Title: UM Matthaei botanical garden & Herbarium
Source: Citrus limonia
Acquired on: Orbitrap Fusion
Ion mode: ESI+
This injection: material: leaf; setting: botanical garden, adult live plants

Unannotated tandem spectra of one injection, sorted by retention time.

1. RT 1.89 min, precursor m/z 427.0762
m/z = 158.9966, 170.9964, 189.0072, 201.0066, 219.0173, 237.0281, 243.0168, 247.0119, 261.0281, 265.0232, 273.0273, 279.0389, 283.0344, 291.0394, 321.0497, 337.0193, 337.0571, 427.0771
Relative intensity = 6, 8, 13, 12, 13, 7, 16, 5, 100, 15, 11, 64, 4, 22, 35, 7, 6, 18

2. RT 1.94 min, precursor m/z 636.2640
m/z = 148.0759, 152.0567, 160.0756, 191.1179, 310.1281, 322.1283, 353.1707
Relative intensity = 4, 3, 13, 14, 15, 23, 100

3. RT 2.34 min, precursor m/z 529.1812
m/z = 65.0547, 154.9806, 261.0616, 279.0749, 297.0887, 307.0697, 307.1024, 321.0025, 325.0795, 336.7014, 337.0433, 337.0777
Relative intensity = 4, 5, 6, 32, 9, 100, 4, 6, 6, 5, 11, 7

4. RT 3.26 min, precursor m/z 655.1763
m/z = 82.8725, 261.0656, 279.0756, 297.0851, 303.0755, 321.0853, 337.0230, 345.0858, 347.0647, 363.0948, 365.0750, 525.1855, 547.5258
Relative intensity = 7, 11, 100, 16, 26, 98, 9, 10, 19, 31, 19, 12, 7

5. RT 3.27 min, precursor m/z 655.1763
m/z = 261.0651, 273.2432, 279.0751, 297.0849, 303.0751, 321.0854, 336.9626, 336.9995, 339.0975, 345.0847, 347.0660, 363.0969, 365.0754, 402.1339, 456.8881, 505.6527, 525.1850, 567.1885
Relative intensity = 12, 3, 83, 17, 32, 100, 5, 7, 5, 9, 18, 25, 18, 3, 3, 3, 12, 6

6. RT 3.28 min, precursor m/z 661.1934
m/z = 98.0266, 104.9926, 219.0706, 227.0889, 228.8306, 266.0843, 267.0817, 309.0916, 353.0812, 436.4856, 438.4795
Relative intensity = 6, 48, 5, 100, 5, 6, 27, 92, 76, 6, 7

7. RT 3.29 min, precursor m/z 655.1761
m/z = 201.0068, 261.0647, 279.0751, 291.0766, 297.0862, 303.0752, 321.0857, 339.0972, 345.0847, 347.0648, 363.0962, 363.1386, 365.0761, 483.1752, 525.1843, 567.1973
Relative intensity = 2, 10, 84, 3, 19, 33, 100, 6, 7, 24, 33, 2, 18, 3, 11, 5

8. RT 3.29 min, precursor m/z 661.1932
m/z = 104.9926, 186.8377, 227.0889, 267.0807, 309.0917, 353.0815, 437.2953, 542.3997
Relative intensity = 62, 7, 100, 34, 90, 70, 8, 7

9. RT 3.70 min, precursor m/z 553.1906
m/z = 62.0521, 73.9107, 82.8771, 96.0495, 142.1604, 177.0546, 245.0420, 263.0506, 331.1010, 336.9735, 337.0707, 349.0900, 391.1356, 397.9366, 553.1959
Relative intensity = 1, 2, 2, 2, 2, 5, 21, 3, 24, 3, 2, 16, 13, 2, 100

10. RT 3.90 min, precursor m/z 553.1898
m/z = 54.9523, 83.0568, 177.0547, 185.0407, 279.8936, 299.0450, 304.7426, 336.9719, 337.0077, 349.0889, 381.8915, 391.1366, 553.1899
Relative intensity = 2, 2, 18, 2, 2, 2, 2, 5, 2, 11, 2, 7, 100

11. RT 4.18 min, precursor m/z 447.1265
m/z = 185.0422, 190.0947, 231.1014, 232.1051, 249.1121, 250.1155, 267.1227, 268.1260, 285.0732, 447.1262
Relative intensity = 1, 1, 1, 3, 8, 15, 2, 4, 34, 100

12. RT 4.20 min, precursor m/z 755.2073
m/z = 219.0179, 237.0282, 253.0387, 271.0492, 379.0714, 397.0805, 415.0910, 438.1073, 457.1407, 755.2039
Relative intensity = 8, 11, 2, 2, 2, 100, 68, 3, 3, 4

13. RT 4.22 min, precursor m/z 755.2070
m/z = 219.0177, 237.0282, 295.0482, 379.0692, 397.0807, 415.0911, 438.1079, 457.1401, 755.2073
Relative intensity = 8, 12, 2, 3, 100, 71, 3, 3, 3

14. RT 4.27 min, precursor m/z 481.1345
m/z = 70.0658, 147.0440, 151.0390, 177.0183, 193.0497, 195.0286, 205.0495, 219.0286, 249.0391, 261.0382, 279.0493, 297.0605, 313.0706, 325.0713, 343.0805, 367.0803, 397.0912, 463.1244
Relative intensity = 14, 8, 100, 6, 36, 21, 13, 23, 14, 8, 13, 22, 12, 12, 24, 6, 9, 7

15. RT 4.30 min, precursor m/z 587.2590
m/z = 60.0815, 146.0603, 160.0764, 167.0702, 170.0603, 173.0598, 181.0870, 186.0548, 205.0864, 209.0810, 210.0845, 324.1231, 338.1367, 366.0880, 366.1333, 408.1450, 528.1891, 587.2595
Relative intensity = 10, 8, 14, 23, 6, 14, 6, 16, 16, 37, 20, 30, 7, 6, 100, 10, 6, 44

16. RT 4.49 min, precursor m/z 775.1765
m/z = 219.0174, 237.0280, 305.0335, 389.0559, 407.0647, 425.0752, 448.0890, 467.1256, 775.1711
Relative intensity = 8, 12, 3, 2, 100, 80, 3, 3, 3

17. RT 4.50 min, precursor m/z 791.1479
m/z = 234.9901, 405.0266, 422.0301, 423.0370
Relative intensity = 11, 100, 3, 43

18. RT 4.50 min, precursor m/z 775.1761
m/z = 219.0174, 237.0281, 305.0344, 389.0539, 407.0647, 425.0753, 448.0904, 467.1247, 775.1772
Relative intensity = 7, 12, 3, 2, 100, 78, 3, 3, 3

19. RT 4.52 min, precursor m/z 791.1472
m/z = 234.9898, 405.0265, 422.0299, 423.0367
Relative intensity = 11, 100, 3, 43

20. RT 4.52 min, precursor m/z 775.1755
m/z = 219.0175, 237.0281, 305.0331, 407.0647, 425.0752, 448.0909, 467.1217, 775.1739
Relative intensity = 8, 11, 3, 100, 83, 3, 2, 3

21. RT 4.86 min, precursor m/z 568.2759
m/z = 98.0604, 140.1066, 147.0439, 158.1176, 165.0543, 218.1385, 326.1602, 344.1695, 362.1832, 422.2373, 490.2062, 508.2185, 568.2747
Relative intensity = 2, 8, 17, 100, 2, 4, 5, 3, 4, 7, 3, 9, 37

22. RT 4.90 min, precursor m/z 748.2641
m/z = 121.0651, 149.0597, 153.0907, 167.0698, 177.0547, 181.0493, 181.0854, 191.0703, 209.0807, 219.1015, 223.0420, 233.0811, 235.0960, 263.0920, 267.1027, 357.1336, 385.1277, 417.1545
Relative intensity = 6, 12, 5, 23, 28, 41, 18, 100, 87, 6, 15, 6, 6, 20, 5, 11, 12, 18

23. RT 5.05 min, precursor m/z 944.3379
m/z = 167.0702, 177.0546, 179.0705, 181.0498, 191.0705, 209.0808, 223.0421, 247.0964, 284.0586, 310.0742, 312.0898, 328.0848, 357.1328, 385.1288, 416.1476, 417.1537, 565.2073, 595.2151
Relative intensity = 48, 11, 15, 31, 31, 41, 23, 17, 100, 28, 17, 56, 17, 18, 34, 55, 87, 27

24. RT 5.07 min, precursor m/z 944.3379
m/z = 167.0704, 179.0708, 181.0490, 191.0703, 209.0803, 223.0420, 247.0965, 284.0586, 310.0748, 312.0892, 328.0848, 330.1025, 357.1333, 385.1289, 416.1461, 417.1551, 565.2072, 595.2181
Relative intensity = 53, 16, 14, 27, 30, 33, 17, 100, 12, 12, 54, 11, 17, 12, 35, 55, 79, 23

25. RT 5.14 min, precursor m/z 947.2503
m/z = 147.0440, 239.0234, 257.0332, 407.1026, 425.1115, 443.1226, 449.1119, 467.1219, 492.1549, 493.1065, 509.1284, 553.1388, 571.1482, 613.1586, 655.1678, 775.2464, 817.2582, 859.2637
Relative intensity = 13, 8, 6, 21, 100, 18, 55, 95, 6, 6, 15, 14, 68, 78, 11, 20, 32, 6

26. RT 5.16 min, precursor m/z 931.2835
m/z = 373.1255, 391.1360, 433.1467, 477.1365
Relative intensity = 2, 11, 53, 100

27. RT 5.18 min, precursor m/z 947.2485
m/z = 147.0439, 239.0243, 257.0338, 317.0330, 323.0441, 407.1017, 425.1114, 443.1216, 449.1120, 467.1220, 509.1333, 553.1374, 571.1480, 613.1589, 655.1715, 775.2458, 817.2576, 859.2627
Relative intensity = 13, 6, 9, 6, 8, 29, 90, 25, 56, 100, 18, 14, 80, 92, 11, 19, 36, 11

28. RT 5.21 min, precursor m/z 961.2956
m/z = 391.1358, 421.1471, 433.1468, 463.1575, 477.1367, 507.1475
Relative intensity = 8, 6, 52, 24, 100, 46

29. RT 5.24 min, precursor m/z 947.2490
m/z = 263.0226, 281.0335, 303.0748, 305.0335, 407.1012, 425.1116, 443.1223, 449.1116, 467.1211, 491.1228, 493.1065, 509.1303, 553.1370, 571.1488, 595.1497, 613.1592, 655.1698, 817.2570
Relative intensity = 53, 20, 10, 14, 78, 98, 18, 100, 76, 21, 8, 11, 20, 19, 20, 52, 8, 11

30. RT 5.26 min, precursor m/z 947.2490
m/z = 257.0339, 261.0654, 263.0231, 279.0746, 321.0854, 407.1020, 425.1121, 443.1217, 449.1111, 467.1192, 491.1195, 493.1059, 553.1381, 571.1475, 613.1593, 745.7543, 775.2422, 817.2620
Relative intensity = 5, 7, 23, 9, 8, 83, 100, 8, 56, 41, 9, 5, 9, 14, 55, 7, 6, 8

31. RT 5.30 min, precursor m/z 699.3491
m/z = 72.0814, 126.1279, 143.1539, 147.0441, 169.1334, 185.1647, 218.1180, 289.1909, 311.1952, 331.2033, 349.2113, 457.2319, 475.2432, 493.2550, 553.3069, 621.2845, 639.2909, 699.3491
Relative intensity = 4, 6, 8, 34, 3, 5, 10, 100, 3, 3, 4, 3, 7, 2, 8, 4, 11, 49

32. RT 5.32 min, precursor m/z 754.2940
m/z = 147.0440, 175.0390, 177.0554, 207.0652, 299.7053, 351.1074, 369.1194, 558.1703, 750.8465
Relative intensity = 24, 6, 3, 100, 2, 7, 9, 3, 2

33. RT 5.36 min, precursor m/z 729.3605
m/z = 72.0814, 105.9113, 126.1277, 143.1532, 147.0441, 177.0547, 248.1274, 319.2017, 391.1364, 444.7587, 466.8591, 499.1332, 523.2699, 578.4794, 583.3269, 651.2849, 669.3011, 729.3593
Relative intensity = 5, 5, 5, 5, 10, 49, 9, 100, 11, 5, 5, 6, 5, 6, 10, 6, 9, 52

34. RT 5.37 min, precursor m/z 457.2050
m/z = 92.9674, 94.1068, 127.0385, 177.0552, 285.8622, 337.1351, 337.1705, 353.1563, 371.1674, 457.2045
Relative intensity = 3, 3, 3, 3, 3, 7, 5, 15, 100, 83

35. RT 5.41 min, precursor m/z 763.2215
m/z = 108.8944, 147.0440, 207.0655, 229.0459, 337.1158, 337.1502, 455.7852, 557.1632, 713.5229, 745.8382, 763.2198
Relative intensity = 5, 9, 17, 8, 8, 8, 5, 46, 6, 6, 100

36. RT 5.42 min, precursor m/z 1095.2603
m/z = 85.0754, 292.7637, 333.3455, 337.1169, 337.1522, 364.1397, 429.1113, 491.1159, 594.3519, 617.1730, 717.1959, 727.0319, 759.0152, 779.1989, 1095.2571
Relative intensity = 4, 5, 4, 7, 7, 6, 6, 11, 5, 6, 9, 5, 5, 26, 100

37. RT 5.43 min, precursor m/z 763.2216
m/z = 66.9173, 68.8912, 77.0150, 97.9256, 147.0443, 182.1957, 193.0486, 207.0654, 284.7719, 308.7647, 444.1728, 557.1635, 747.1082, 763.2191
Relative intensity = 5, 4, 5, 4, 11, 5, 6, 7, 5, 5, 6, 51, 7, 100

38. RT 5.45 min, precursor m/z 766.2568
m/z = 85.0289, 147.0444, 177.0547, 189.0546, 201.0550, 219.0652, 231.0652, 237.0758, 243.0651, 261.0755, 285.0756, 303.0856, 315.0860, 327.0859, 337.1298, 345.0960, 363.1071, 445.0733
Relative intensity = 5, 4, 18, 100, 30, 50, 9, 24, 5, 52, 30, 13, 5, 18, 7, 10, 5, 4

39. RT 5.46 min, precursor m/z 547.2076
m/z = 173.0119, 185.0123, 191.0228, 203.0229, 219.0171, 237.0284, 245.0326, 263.0439, 291.0393, 305.0545, 309.0468, 323.0650, 351.0591, 355.1425, 441.1810, 501.2010, 503.1494, 547.2101
Relative intensity = 3, 9, 3, 12, 3, 4, 9, 5, 5, 20, 3, 4, 6, 100, 3, 19, 3, 7

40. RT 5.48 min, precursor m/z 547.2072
m/z = 185.0123, 203.0224, 207.0645, 210.1323, 245.0332, 305.0544, 355.1423, 501.2007, 517.0267, 547.2128
Relative intensity = 9, 12, 10, 6, 14, 17, 100, 19, 6, 17

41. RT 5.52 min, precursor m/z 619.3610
m/z = 72.0814, 81.0704, 98.0968, 115.1230, 147.0441, 157.1335, 218.1171, 247.1442, 261.1596, 319.1859, 321.1815, 329.1149, 337.1968, 447.2122, 451.2085, 465.2232, 483.2337, 619.3589
Relative intensity = 5, 17, 4, 5, 42, 4, 17, 4, 100, 5, 10, 6, 5, 4, 4, 26, 90, 28

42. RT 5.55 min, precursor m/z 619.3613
m/z = 72.0814, 81.0704, 95.0856, 98.0967, 115.1232, 147.0441, 157.1334, 218.1175, 261.1597, 319.1866, 321.1808, 337.1965, 371.1236, 423.2124, 447.2128, 465.2231, 483.2339, 619.3584
Relative intensity = 4, 18, 4, 4, 5, 32, 5, 17, 100, 5, 8, 3, 5, 5, 5, 30, 94, 28

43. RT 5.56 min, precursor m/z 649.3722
m/z = 145.0286, 175.0393, 177.0545, 207.0651, 248.1279, 277.1547, 291.1701, 319.1852, 337.1085, 337.1449, 351.1923, 369.1168, 463.2031, 477.2252, 481.2167, 495.2339, 513.2440, 649.3690
Relative intensity = 4, 8, 43, 76, 7, 5, 61, 4, 4, 5, 4, 6, 5, 6, 11, 25, 100, 60

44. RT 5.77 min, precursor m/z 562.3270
m/z = 68.9475, 69.0612, 79.9404, 81.0705, 85.9747, 150.0782, 163.8706, 233.2815, 366.1769, 408.1895, 426.1983, 544.2900, 562.3231
Relative intensity = 4, 4, 4, 6, 4, 6, 4, 5, 9, 7, 100, 9, 83

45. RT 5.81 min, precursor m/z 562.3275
m/z = 53.0764, 69.0703, 81.0705, 150.0783, 232.1375, 264.1468, 320.0750, 366.1228, 366.1766, 408.1854, 426.1982, 436.2020, 469.5499, 562.3214
Relative intensity = 3, 3, 6, 4, 4, 5, 5, 9, 10, 7, 100, 4, 4, 94

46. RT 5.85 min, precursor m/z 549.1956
m/z = 373.1281, 391.1365, 427.1327, 459.1255, 487.1937, 487.7056, 505.2027, 549.1931
Relative intensity = 2, 28, 2, 5, 100, 2, 4, 18

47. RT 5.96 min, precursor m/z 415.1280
m/z = 69.0706, 85.0287, 143.0013, 161.0119, 177.0071, 201.0079, 219.0178, 237.0282, 243.0898, 247.0130, 261.1010, 261.2202, 265.0230, 276.2045, 285.1006, 321.1005, 369.1216, 387.1316
Relative intensity = 14, 11, 16, 13, 12, 18, 84, 93, 19, 13, 24, 13, 26, 11, 33, 25, 58, 100

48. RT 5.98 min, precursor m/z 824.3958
m/z = 95.8860, 127.8928, 337.1143, 337.1571, 337.1925, 780.1957, 824.3913
Relative intensity = 6, 7, 7, 12, 14, 8, 100

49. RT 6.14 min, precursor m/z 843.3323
m/z = 81.0704, 219.0182, 355.1425, 397.1531, 441.1431
Relative intensity = 5, 2, 100, 76, 13

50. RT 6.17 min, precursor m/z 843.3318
m/z = 81.0704, 355.1425, 397.1531, 441.1429
Relative intensity = 5, 100, 74, 13

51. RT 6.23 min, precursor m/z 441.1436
m/z = 81.0707, 158.9962, 173.0123, 177.0071, 191.0234, 201.0077, 219.0176, 253.1117, 355.1424, 373.1549, 397.1529
Relative intensity = 3, 14, 6, 12, 4, 4, 12, 4, 100, 3, 54

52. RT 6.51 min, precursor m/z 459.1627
m/z = 58.8904, 162.0105, 210.8286, 242.9524, 279.7171, 373.1305, 387.9848, 420.4186, 444.8925, 459.1624
Relative intensity = 5, 5, 6, 7, 6, 17, 6, 6, 6, 100

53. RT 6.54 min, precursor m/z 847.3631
m/z = 101.0013, 357.1582, 375.1696, 399.1689, 441.1789, 540.7795
Relative intensity = 3, 90, 17, 100, 4, 4

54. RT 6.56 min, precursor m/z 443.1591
m/z = 50.0438, 135.1156, 177.0062, 219.0174, 221.1174, 237.0275, 357.1583, 375.1708, 378.8786, 399.1682, 413.2870
Relative intensity = 3, 4, 5, 5, 7, 7, 100, 21, 4, 23, 5

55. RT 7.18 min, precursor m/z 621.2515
m/z = 407.1314, 449.1433, 475.1211, 493.1328, 503.1885, 621.2534
Relative intensity = 13, 3, 5, 4, 100, 22
